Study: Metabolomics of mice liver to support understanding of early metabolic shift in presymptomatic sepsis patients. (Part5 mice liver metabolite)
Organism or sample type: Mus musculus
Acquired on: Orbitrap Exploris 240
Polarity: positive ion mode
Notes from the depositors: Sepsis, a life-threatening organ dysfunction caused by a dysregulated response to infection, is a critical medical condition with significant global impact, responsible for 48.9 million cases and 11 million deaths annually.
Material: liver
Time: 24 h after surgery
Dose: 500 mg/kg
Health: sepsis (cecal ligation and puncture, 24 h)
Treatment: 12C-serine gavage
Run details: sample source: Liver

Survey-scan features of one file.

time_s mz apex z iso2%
316 160.076 1.1e5 - -
316 288.144 9.4e4 - -
316 219.134 3.3e5 - -
316 165.031 2.5e5 - -
316 415.719 9.6e4 2 -
317 413.138 2.3e5 - -
317 260.197 1.4e5 - -
317 283.176 7.9e4 - -
318 253.118 7.3e5 - -
318 578.628 6.1e5 3 -
318 359.240 1.9e5 - -
318 346.197 1.1e5 - -
318 224.122 1.1e5 - -
318 240.144 1.0e5 - -
319 235.111 6.5e5 - -
319 69.045 5.1e5 - -
319 132.102 2.0e5 - -
319 533.235 1.3e5 - -
319 488.283 2.4e5 - -
319 320.175 1.7e5 - -
319 245.150 1.1e5 - -
319 402.246 9.7e4 - -
319 122.096 8.3e4 - -
320 192.138 9.1e5 1 -
320 569.159 8.4e5 - -
320 136.014 3.4e5 - -
320 154.025 2.8e5 - -
320 154.038 2.5e5 - -
320 329.121 2.3e5 - -
320 302.196 2.0e5 - -
320 385.008 1.9e5 - -
320 316.125 1.4e5 - -
320 110.035 1.1e5 - -
321 133.050 7.1e5 - -
321 115.039 1.5e5 - -
321 297.108 1.3e5 - -
321 294.145 4.0e5 - -
321 235.658 2.0e5 - -
321 201.123 1.5e5 - -
321 311.124 9.4e4 - -
322 352.198 2.4e5 - -
322 441.251 1.9e5 - -
322 279.134 1.4e5 - -
323 276.181 4.0e5 - -
323 591.655 3.2e5 3 -
323 250.144 2.6e5 - -
323 303.145 1.8e5 - -
323 443.993 1.7e5 2 -
323 136.062 1.5e5 - -
323 101.060 8.6e4 - -
323 118.086 9.7e5 - -
323 294.181 2.7e5 - -
323 150.055 1.9e5 - -
323 332.170 1.8e5 1 -
323 276.108 1.6e5 1 -
323 444.244 1.6e5 - -
323 230.139 1.4e5 - -
323 572.649 9.0e4 3 -
324 375.235 4.2e5 - -
324 418.221 8.1e4 - -
325 485.359 8.0e5 1 -
325 411.745 1.4e5 - -
325 260.160 4.5e5 - -
325 144.066 3.2e5 - -
325 76.039 1.7e5 - -
326 267.134 4.2e5 - -
326 494.746 2.4e5 2 -
326 146.081 2.1e5 - -
326 235.111 1.0e5 - -
327 391.201 5.2e5 1 -
327 147.047 3.2e5 - -
327 104.053 3.1e5 - -
327 318.202 2.7e5 - -
327 298.115 2.2e5 - -
327 430.225 1.5e5 2 -
327 167.082 1.3e5 - -
327 166.073 1.2e5 - -
327 241.118 9.5e4 - -
328 74.096 3.6e5 - -
328 288.203 2.2e5 - -
328 281.113 1.7e5 - -
328 144.138 1.3e5 - -
329 501.253 3.4e5 2 -
329 252.109 3.4e5 1 -
329 239.149 2.5e5 - -
329 256.175 1.5e5 - -
329 489.778 1.2e5 2 -
329 361.198 9.1e4 - -
330 117.959 8.1e5 - -
330 252.159 7.5e5 1 -
330 267.098 6.3e5 - -
330 120.044 2.1e5 - -
330 288.192 1.9e5 - -
330 487.287 1.9e5 - -
331 274.061 9.2e5 1 12
331 664.172 9.0e5 1 11
331 401.185 5.3e5 - -
331 137.087 4.9e5 - -
331 156.104 4.9e5 - -
331 484.756 3.8e5 2 -
